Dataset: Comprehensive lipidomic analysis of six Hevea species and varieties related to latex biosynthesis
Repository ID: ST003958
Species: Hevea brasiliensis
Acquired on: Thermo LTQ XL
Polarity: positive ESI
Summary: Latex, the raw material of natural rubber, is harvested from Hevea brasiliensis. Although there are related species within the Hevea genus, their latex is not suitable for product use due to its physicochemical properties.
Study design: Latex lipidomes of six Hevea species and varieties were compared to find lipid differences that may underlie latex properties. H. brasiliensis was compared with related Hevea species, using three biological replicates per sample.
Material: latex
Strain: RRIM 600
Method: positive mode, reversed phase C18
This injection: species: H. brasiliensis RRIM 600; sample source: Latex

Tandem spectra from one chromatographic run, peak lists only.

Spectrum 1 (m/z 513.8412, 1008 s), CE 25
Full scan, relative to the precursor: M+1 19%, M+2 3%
#Ion m/z	RelativeIntensity
141.936	94
178.052	84
192.053	73
204.241	92
341.727	87
390.354	100

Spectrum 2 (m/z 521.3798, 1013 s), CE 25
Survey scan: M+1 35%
#Ion m/z	RelativeIntensity
158.090	15
175.205	13
197.936	14
308.743	13
308.755	13
383.008	14
474.849	13
491.410	13
521.380	100

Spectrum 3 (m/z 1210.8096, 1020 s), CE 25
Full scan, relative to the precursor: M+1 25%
#Ion m/z	RelativeIntensity
222.086	25
227.049	27
259.169	100
260.174	23
277.969	21
355.070	22
435.999	28
490.831	26
584.884	26
611.521	24
631.950	24
755.419	24
1094.139	24
1129.860	42
1146.567	34

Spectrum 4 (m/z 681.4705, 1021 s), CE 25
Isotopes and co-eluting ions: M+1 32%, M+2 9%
#Ion m/z	RelativeIntensity
105.066	4
116.890	4
119.085	100
150.101	4
156.009	5
251.826	5
290.165	4
364.808	5
369.002	5
384.168	4
416.699	4
443.297	4
467.720	4
491.357	4
651.840	4
681.473	21

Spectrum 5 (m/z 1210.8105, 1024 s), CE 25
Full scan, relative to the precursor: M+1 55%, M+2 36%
#Ion m/z	RelativeIntensity
123.970	20
194.814	17
208.169	21
259.167	100
609.471	21
833.287	18
1120.021	22
1129.904	29

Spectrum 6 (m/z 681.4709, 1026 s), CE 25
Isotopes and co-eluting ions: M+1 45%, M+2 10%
#Ion m/z	RelativeIntensity
119.085	100
138.067	5
145.939	5
557.993	5
618.413	5
681.477	17

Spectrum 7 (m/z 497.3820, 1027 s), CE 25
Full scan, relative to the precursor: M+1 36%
#Ion m/z	RelativeIntensity
178.092	7
210.992	7
211.878	7
231.243	8
320.218	7
413.017	7
497.383	100

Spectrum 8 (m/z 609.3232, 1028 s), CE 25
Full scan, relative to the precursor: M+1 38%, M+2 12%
#Ion m/z	RelativeIntensity
232.160	5
272.236	5
316.705	5
393.918	5
521.521	5
609.324	100

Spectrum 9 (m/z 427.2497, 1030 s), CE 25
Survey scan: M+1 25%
#Ion m/z	RelativeIntensity
100.113	7
119.069	7
199.176	10
232.998	8
297.359	10
375.452	8
427.250	100

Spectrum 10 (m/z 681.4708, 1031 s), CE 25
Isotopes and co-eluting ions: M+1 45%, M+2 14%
#Ion m/z	RelativeIntensity
110.974	13
119.085	100
239.833	14
385.764	13
440.767	12
681.473	21

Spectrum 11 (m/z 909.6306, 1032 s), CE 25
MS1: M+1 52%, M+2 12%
#Ion m/z	RelativeIntensity
129.906	11
144.137	11
166.956	10
220.143	11
229.154	100
287.921	12
309.120	55
453.113	12
671.635	12

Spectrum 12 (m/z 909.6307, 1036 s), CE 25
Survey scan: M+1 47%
#Ion m/z	RelativeIntensity
145.165	18
153.089	20
167.118	19
167.987	19
210.035	19
214.953	15
229.153	100
271.948	19
309.119	70
354.930	18
363.989	18
480.905	20
537.588	16
897.863	19
